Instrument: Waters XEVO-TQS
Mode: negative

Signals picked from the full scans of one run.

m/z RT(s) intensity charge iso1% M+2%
247.985 491 1.3e7 - - -
247.729 491 1.1e7 - - -
736.298 493 3.8e7 - - -
736.106 493 3.2e7 - - -
247.921 493 1.6e7 - - -
736.362 496 3.9e7 - - -
736.234 496 3.8e7 - - -
474.837 496 3.8e7 - - -
736.490 496 3.8e7 - - -
736.426 496 3.7e7 - - -
736.042 496 3.6e7 - - -
737.002 496 3.5e7 - - -
737.130 496 3.5e7 - - -
736.554 496 3.5e7 - - -
736.682 496 3.5e7 - - -
736.618 496 3.3e7 - - -
737.258 496 3.3e7 - - -
736.746 496 3.2e7 - - -
737.066 496 3.2e7 - - -
736.810 496 3.1e7 - - -
475.925 496 3.1e7 - - -
735.978 496 3.0e7 - - -
736.938 496 3.0e7 - - -
474.772 496 2.9e7 - - -
737.194 496 2.6e7 - - -
736.874 496 2.6e7 - - -
737.322 496 2.6e7 - - -
737.386 496 2.5e7 - - -
476.053 496 2.3e7 - - -
735.914 496 2.2e7 - - -
819.458 496 2.0e7 - - -
181.197 496 1.8e7 - - -
819.650 496 1.8e7 - - -
819.586 496 1.7e7 - - -
737.643 496 1.5e7 - - -
155.903 498 3.6e7 - - -
804.478 498 3.4e7 - - -
178.508 498 3.0e7 - - -
158.144 498 2.6e7 - - -
819.138 498 2.1e7 - - -
819.266 498 2.0e7 - - -
804.862 498 1.8e7 - - -
820.162 498 1.8e7 - - -
801.021 500 3.9e7 - - -
800.125 500 3.8e7 - - -
800.701 500 3.6e7 - - -
801.213 500 3.5e7 - - -
800.060 500 3.5e7 - - -
155.839 500 3.5e7 - - -
825.860 500 3.4e7 - - -
800.765 500 3.4e7 - - -
801.149 500 3.3e7 - - -
800.317 500 3.3e7 - - -
800.252 500 3.2e7 - - -
800.381 500 3.2e7 - - -
800.637 500 3.0e7 - - -
801.085 500 3.0e7 - - -
799.996 500 3.0e7 - - -
800.893 500 2.9e7 - - -
157.952 500 2.8e7 - - -
800.829 500 2.8e7 - - -
158.016 500 2.8e7 - - -
801.341 500 2.6e7 - - -
158.208 500 2.3e7 - - -
156.223 500 2.2e7 - - -
742.316 500 2.0e7 - - -
804.734 500 2.0e7 - - -
819.074 500 1.8e7 - - -
742.252 500 1.8e7 - - -
740.459 500 1.8e7 - - -
742.188 500 1.8e7 - - -
742.444 500 1.7e7 - - -
742.636 500 1.7e7 - - -
742.060 500 1.7e7 - - -
820.290 500 1.7e7 - - -
158.272 500 1.5e7 - - -
742.572 500 1.4e7 - - -
825.924 502 3.6e7 - - -
792.762 502 3.1e7 - - -
738.603 502 3.1e7 - - -
738.411 502 2.9e7 - - -
801.789 502 2.9e7 - - -
738.091 502 2.9e7 - - -
792.698 502 2.8e7 - - -
800.957 502 2.7e7 - - -
737.963 502 2.7e7 - - -
801.277 502 2.6e7 - - -
169.479 502 2.6e7 - - -
792.890 502 2.5e7 - - -
738.475 502 2.5e7 - - -
738.027 502 2.5e7 - - -
793.082 502 2.4e7 - - -
793.018 502 2.3e7 - - -
801.405 502 2.3e7 - - -
799.932 502 2.3e7 - - -
793.147 502 2.2e7 - - -
714.276 502 2.1e7 - - -
714.340 502 2.1e7 - - -
740.331 502 2.1e7 - - -
830.405 502 2.0e7 - - -
740.523 502 2.0e7 - - -
801.469 502 2.0e7 - - -
793.211 502 2.0e7 - - -
714.788 502 1.9e7 - - -
801.597 502 1.9e7 - - -
804.798 502 1.9e7 - - -
740.267 502 1.9e7 - - -
819.202 502 1.9e7 - - -
740.203 502 1.9e7 - - -
737.899 502 1.8e7 - - -
714.468 502 1.8e7 - - -
715.108 502 1.8e7 - - -
715.044 502 1.8e7 - - -
740.011 502 1.8e7 - - -
819.010 502 1.7e7 - - -
740.395 502 1.7e7 - - -
742.380 502 1.7e7 - - -
737.835 502 1.6e7 - - -
740.587 502 1.6e7 - - -
212.959 502 1.6e7 - - -
740.651 502 1.4e7 - - -
827.396 504 3.9e7 - - -
827.908 504 3.5e7 - - -
792.634 504 3.5e7 - - -
827.524 504 3.4e7 - - -
829.637 504 3.3e7 - - -
738.155 504 3.2e7 - - -
738.539 504 3.1e7 - - -
829.893 504 3.0e7 - - -
827.588 504 3.0e7 - - -
738.219 504 3.0e7 - - -
830.085 504 2.9e7 - - -
738.347 504 2.9e7 - - -
738.667 504 2.9e7 - - -
827.716 504 2.8e7 - - -
829.701 504 2.8e7 - - -
792.826 504 2.7e7 - - -
830.149 504 2.6e7 - - -
738.283 504 2.6e7 - - -
829.829 504 2.6e7 - - -
830.021 504 2.5e7 - - -
738.731 504 2.4e7 - - -
738.987 504 2.4e7 - - -
830.277 504 2.4e7 - - -
830.341 504 2.4e7 - - -
738.859 504 2.4e7 - - -
829.765 504 2.4e7 - - -
714.148 504 2.2e7 - - -
792.955 504 2.2e7 - - -
829.957 504 2.2e7 - - -
714.084 504 2.2e7 - - -
155.390 504 2.1e7 - - -
830.533 504 2.1e7 - - -
819.522 504 2.0e7 - - -
740.075 504 2.0e7 - - -
714.532 504 2.0e7 - - -
793.275 504 1.9e7 - - -
714.596 504 1.8e7 - - -
714.020 504 1.8e7 - - -
740.139 504 1.8e7 - - -
830.597 504 1.8e7 - - -
714.916 504 1.7e7 - - -
714.660 504 1.7e7 - - -
793.339 504 1.7e7 - - -
714.724 504 1.7e7 - - -
714.852 504 1.6e7 - - -
713.955 504 1.4e7 - - -
714.212 506 2.0e7 - - -
714.404 506 1.9e7 - - -
830.469 506 1.8e7 - - -
849.802 508 3.5e7 - - -
459.151 508 2.1e7 - - -
840.456 510 1.6e7 - - -
840.328 510 1.4e7 - - -
840.392 510 1.4e7 - - -
134.642 510 1.4e7 - - -
840.200 510 1.2e7 - - -
155.967 516 3.6e7 - - -
156.031 518 3.6e7 - - -
155.647 518 3.5e7 - - -
157.632 518 3.3e7 - - -
157.568 518 3.2e7 - - -
155.775 518 3.2e7 - - -
157.696 518 3.2e7 - - -
155.583 518 3.2e7 - - -
157.760 518 2.8e7 - - -
156.223 518 2.7e7 - - -
157.440 518 2.1e7 - - -
157.376 518 2.0e7 - - -
789.754 520 3.7e7 - - -
156.095 520 3.3e7 - - -
326.359 520 3.3e7 - - -
157.888 520 3.2e7 - - -
789.690 520 3.1e7 - - -
155.518 520 3.1e7 - - -
157.824 520 2.9e7 - - -
157.504 520 2.7e7 - - -
765.619 520 2.1e7 - - -
765.555 520 2.0e7 - - -
178.892 520 1.6e7 - - -
158.272 520 1.5e7 - - -
765.747 520 1.4e7 - - -
155.326 520 1.2e7 - - -
764.978 522 3.8e7 - - -
765.170 522 3.7e7 - - -
155.711 522 3.2e7 - - -
158.208 522 2.1e7 - - -
340.446 522 2.0e7 - - -
178.956 522 1.8e7 - - -
134.898 522 1.8e7 - - -
178.828 522 1.7e7 - - -
134.834 522 1.5e7 - - -
178.700 522 1.4e7 - - -
179.212 522 1.4e7 - - -
134.962 522 1.3e7 - - -
134.770 522 1.3e7 - - -
340.638 522 1.3e7 - - -
134.706 522 1.3e7 - - -
829.957 522 1.3e7 - - -
312.913 522 1.3e7 - - -
135.026 522 1.2e7 - - -
800.957 522 1.2e7 - - -
326.039 524 3.9e7 - - -
789.561 524 3.8e7 - - -
325.975 524 3.7e7 - - -
789.625 524 3.4e7 - - -
326.103 524 3.4e7 - - -
156.159 524 3.2e7 - - -
62.339 524 3.0e7 - - -
326.167 524 3.0e7 - - -
312.273 524 2.7e7 - - -
158.080 524 2.7e7 - - -
155.454 524 2.5e7 - - -
787.833 524 2.2e7 - - -
326.871 524 1.8e7 - - -
849.738 524 1.7e7 - - -
800.829 524 1.6e7 - - -
727.400 524 1.5e7 - - -
327.128 524 1.3e7 - - -
727.207 524 1.3e7 - - -
727.143 524 1.3e7 - - -
801.085 524 1.3e7 - - -
727.464 524 1.3e7 - - -
135.154 524 1.3e7 - - -
326.551 526 3.4e7 - - -
787.897 526 3.3e7 - - -
326.423 526 3.1e7 - - -
326.487 526 2.5e7 - - -
326.743 526 2.4e7 - - -
135.410 526 2.2e7 - - -
297.674 526 2.0e7 - - -
179.148 526 1.9e7 - - -
213.151 526 1.6e7 - - -
801.149 526 1.5e7 - - -
728.168 526 1.4e7 - - -
297.738 526 1.3e7 - - -
727.271 526 1.1e7 - - -
727.848 526 1.1e7 - - -
818.242 528 1.0e7 - - -
296.649 532 2.3e7 - - -
816.577 532 2.2e7 - - -
816.513 532 2.0e7 - - -
816.257 532 1.9e7 - - -
816.769 532 1.5e7 - - -
843.337 534 3.3e7 - - -
843.465 534 3.2e7 - - -
843.593 534 3.1e7 - - -
843.145 534 2.7e7 - - -
843.657 534 2.4e7 - - -
843.081 534 2.4e7 - - -
844.169 534 2.4e7 - - -
816.449 534 2.2e7 - - -
844.489 534 2.1e7 - - -
338.589 534 1.7e7 - - -
844.617 534 1.6e7 - - -
816.705 534 1.6e7 - - -
297.418 536 3.4e7 - - -
843.401 536 3.0e7 - - -
843.529 536 2.9e7 - - -
843.273 536 2.8e7 - - -
843.977 536 2.0e7 - - -
844.105 536 1.9e7 - - -
816.641 536 1.8e7 - - -
816.961 536 1.6e7 - - -
844.553 536 1.6e7 - - -
817.217 536 1.5e7 - - -
816.065 536 1.5e7 - - -
339.933 538 3.6e7 - - -
338.653 538 3.4e7 - - -
843.721 538 3.0e7 - - -
312.401 538 2.9e7 - - -
843.785 538 2.8e7 - - -
339.997 538 2.5e7 - - -
843.849 538 2.4e7 - - -
843.209 538 2.4e7 - - -
844.297 538 2.3e7 - - -
843.017 538 2.3e7 - - -
843.913 538 2.3e7 - - -
312.593 538 2.2e7 - - -
312.529 538 2.2e7 - - -
844.041 538 2.2e7 - - -
340.061 538 2.2e7 - - -
340.318 538 2.1e7 - - -
844.233 538 2.1e7 - - -
340.189 538 2.1e7 - - -
340.126 538 2.0e7 - - -
844.361 538 2.0e7 - - -
310.544 538 1.9e7 - - -
212.895 538 1.9e7 - - -
212.767 538 1.6e7 - - -
62.339 540 3.8e7 - - -
339.869 540 3.5e7 - - -
297.546 540 3.0e7 - - -
136.435 540 2.9e7 - - -
312.337 540 2.9e7 - - -
312.017 540 2.9e7 - - -
311.953 540 2.8e7 - - -
312.209 540 2.7e7 - - -
326.679 540 2.6e7 - - -
297.610 540 2.3e7 - - -
312.465 540 2.1e7 - - -
312.657 540 2.0e7 - - -
168.390 540 2.0e7 - - -
340.254 540 2.0e7 - - -
212.831 540 1.7e7 - - -
776.694 540 1.7e7 - - -
794.363 540 1.6e7 - - -
794.171 540 1.5e7 - - -
794.619 540 1.3e7 - - -
297.482 542 3.4e7 - - -
169.479 542 3.3e7 - - -
326.295 542 3.3e7 - - -
326.615 542 2.8e7 - - -
324.566 542 2.3e7 - - -
776.438 542 2.2e7 - - -
776.502 542 2.2e7 - - -
776.118 542 2.1e7 - - -
776.630 542 1.9e7 - - -
776.054 542 1.8e7 - - -
776.374 542 1.8e7 - - -
776.182 542 1.8e7 - - -
776.246 542 1.8e7 - - -
327.064 542 1.8e7 - - -
777.078 542 1.7e7 - - -
326.936 542 1.7e7 - - -
212.959 542 1.6e7 - - -
794.491 542 1.5e7 - - -
327.192 542 1.5e7 - - -
339.805 544 3.8e7 - - -
819.330 544 3.7e7 - - -
819.586 544 3.5e7 - - -
296.777 544 3.5e7 - - -
819.010 544 2.8e7 - - -
312.081 544 2.6e7 - - -
312.145 544 2.6e7 - - -
819.778 544 2.5e7 - - -
819.906 544 2.4e7 - - -
61.379 544 2.3e7 - - -
776.566 544 2.1e7 - - -
326.807 544 1.8e7 - - -
169.543 544 1.7e7 - - -
340.574 544 1.7e7 - - -
213.087 544 1.6e7 - - -
777.270 544 1.5e7 - - -
801.789 547 3.7e7 - - -
819.458 547 3.5e7 - - -
819.138 547 3.5e7 - - -
819.202 547 3.4e7 - - -
819.266 547 3.4e7 - - -
819.074 547 3.3e7 - - -
819.522 547 3.1e7 - - -
819.394 547 3.1e7 - - -
820.162 547 2.9e7 - - -
742.956 547 2.9e7 - - -
296.713 547 2.9e7 - - -
820.098 547 2.8e7 - - -
820.290 547 2.8e7 - - -
820.034 547 2.8e7 - - -
819.650 547 2.7e7 - - -
743.084 547 2.6e7 - - -
819.970 547 2.5e7 - - -
819.842 547 2.5e7 - - -
820.226 547 2.4e7 - - -
820.482 547 2.3e7 - - -
820.418 547 2.2e7 - - -
743.340 547 2.2e7 - - -
818.946 547 2.0e7 - - -
820.546 547 1.9e7 - - -
821.250 547 1.7e7 - - -
820.610 547 1.7e7 - - -
312.721 547 1.6e7 - - -
821.571 547 1.5e7 - - -
819.714 549 2.8e7 - - -
806.142 549 2.8e7 - - -
742.828 549 2.7e7 - - -
742.060 549 2.7e7 - - -
820.354 549 2.6e7 - - -
743.148 549 2.4e7 - - -
743.276 549 2.1e7 - - -
792.762 549 1.4e7 - - -
